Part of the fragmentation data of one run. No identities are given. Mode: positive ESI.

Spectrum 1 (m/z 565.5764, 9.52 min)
mz = [310.315, 282.284, 565.577, 299.310, 327.342, 309.333, 283.286, 281.301, 311.320, 300.310, 328.347];
intensity = [100.0, 85.1, 51.6, 39.6, 31.5, 20.0, 19.9, 15.4, 13.3, 8.7, 6.8];

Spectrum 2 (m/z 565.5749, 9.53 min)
mz = [310.315, 565.574, 282.283, 327.342, 299.310, 309.330, 281.302, 283.285, 311.318, 300.314, 328.345, 548.571];
intensity = [100.0, 98.8, 97.2, 61.8, 56.8, 33.4, 24.9, 20.3, 15.1, 11.6, 10.6, 3.4];

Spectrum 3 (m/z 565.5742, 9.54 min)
mz = [282.284, 310.315, 565.576, 299.311, 327.342, 281.299, 309.332, 311.318, 283.288, 328.346, 300.314, 312.320];
intensity = [100.0, 98.0, 93.7, 56.5, 52.4, 31.8, 31.1, 19.7, 17.9, 11.2, 10.0, 3.7];

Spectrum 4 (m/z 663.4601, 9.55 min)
mz = [607.398, 663.465, 495.272, 439.211, 608.402, 327.085, 383.147, 551.336, 496.276, 440.214, 251.053, 384.149, 328.090, 441.218, 552.344, 609.402, 307.111, 215.028];
intensity = [100.0, 78.1, 60.4, 54.3, 45.5, 32.0, 28.0, 27.3, 18.2, 16.8, 16.0, 13.8, 11.2, 9.8, 7.4, 7.2, 6.5, 5.2];

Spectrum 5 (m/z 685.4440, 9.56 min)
mz = [685.445, 665.460];
intensity = [100.0, 0.6];

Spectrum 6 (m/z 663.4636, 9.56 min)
mz = [607.400, 663.463, 439.205, 495.271, 383.147, 551.334, 608.405, 440.209, 496.275, 251.051, 327.081, 552.337, 384.150, 363.181, 439.285, 440.250, 553.347, 328.091];
intensity = [100.0, 96.5, 63.1, 58.3, 36.3, 36.3, 26.7, 23.2, 22.9, 21.8, 21.3, 17.4, 10.6, 10.1, 8.4, 7.7, 7.7, 6.4];

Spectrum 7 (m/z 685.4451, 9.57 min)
mz = [685.445, 80.951, 565.571, 683.622, 431.032, 249.118, 124.081, 321.170, 138.065, 224.023, 157.086, 353.009, 399.208, 611.423, 666.469, 123.041, 137.058, 187.036];
intensity = [100.0, 2.9, 2.6, 2.4, 2.3, 2.1, 1.8, 1.6, 1.6, 1.6, 1.5, 1.4, 1.4, 1.4, 1.4, 1.3, 1.3, 1.3];

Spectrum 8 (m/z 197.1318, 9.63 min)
mz = [197.131, 98.100, 100.080, 112.027, 181.059, 138.099, 152.113, 195.073, 144.957, 150.056, 153.065, 141.129];
intensity = [100.0, 10.9, 8.7, 8.7, 8.7, 8.1, 8.1, 7.8, 6.8, 6.8, 5.9, 5.6];

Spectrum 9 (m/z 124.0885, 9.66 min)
mz = [124.088, 83.063, 82.065, 107.063, 102.960];
intensity = [100.0, 3.9, 0.7, 0.7, 0.5];

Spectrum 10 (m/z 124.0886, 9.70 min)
mz = [124.088, 83.061, 107.060, 101.947, 94.062, 95.055];
intensity = [100.0, 3.1, 2.4, 0.7, 0.7, 0.6];

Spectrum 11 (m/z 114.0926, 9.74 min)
mz = [114.095, 90.002, 99.010, 85.995];
intensity = [100.0, 29.9, 18.8, 16.0];

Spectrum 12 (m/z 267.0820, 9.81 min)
mz = [267.084, 111.116, 203.078, 241.165, 123.093, 139.151, 194.123, 156.082, 167.183, 209.152, 163.150, 218.156, 227.084, 199.099, 115.053, 136.078, 151.055, 178.084];
intensity = [100.0, 16.0, 16.0, 16.0, 12.7, 12.7, 12.3, 11.9, 10.7, 10.2, 9.8, 9.8, 9.8, 9.4, 9.0, 9.0, 9.0, 9.0];

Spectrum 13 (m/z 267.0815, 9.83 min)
mz = [267.083, 176.058, 226.254, 206.117, 211.084, 226.065, 202.094, 227.257, 133.077, 138.079, 221.160, 156.034, 117.033, 141.048, 180.189, 129.104, 197.068, 161.126];
intensity = [100.0, 16.3, 14.0, 12.8, 11.2, 10.1, 9.7, 9.7, 9.3, 9.3, 9.3, 8.9, 7.8, 7.4, 7.0, 5.8, 5.8, 5.0];

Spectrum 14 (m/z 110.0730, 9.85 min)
mz = [110.074, 79.000, 88.006, 91.015, 97.010, 106.014, 79.999];
intensity = [100.0, 23.8, 19.1, 7.9, 6.9, 6.2, 5.8];

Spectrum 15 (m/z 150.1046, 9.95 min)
mz = [150.102, 133.079, 107.052, 80.946, 148.090, 135.057, 109.073, 125.074, 110.099, 128.055, 82.066];
intensity = [100.0, 20.0, 18.4, 16.1, 12.9, 10.0, 9.4, 9.4, 7.7, 7.1, 5.8];

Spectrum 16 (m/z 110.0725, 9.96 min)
mz = [110.072, 83.997, 97.010, 79.000, 93.005];
intensity = [100.0, 6.1, 6.1, 5.1, 4.5];

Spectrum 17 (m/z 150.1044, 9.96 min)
mz = [150.105, 110.080, 92.050, 106.069, 134.095, 109.062, 122.068, 123.081, 135.111, 108.910, 131.057];
intensity = [100.0, 12.4, 8.2, 7.7, 7.4, 6.7, 6.7, 6.4, 5.2, 4.5, 4.2];

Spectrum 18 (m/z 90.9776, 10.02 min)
mz = [88.006, 78.999, 89.003, 83.997, 82.999];
intensity = [100.0, 20.3, 12.9, 9.8, 6.2];

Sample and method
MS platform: maXis
Method: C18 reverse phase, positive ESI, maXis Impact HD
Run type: blank
Dataset: HMP cultures full set
MassIVE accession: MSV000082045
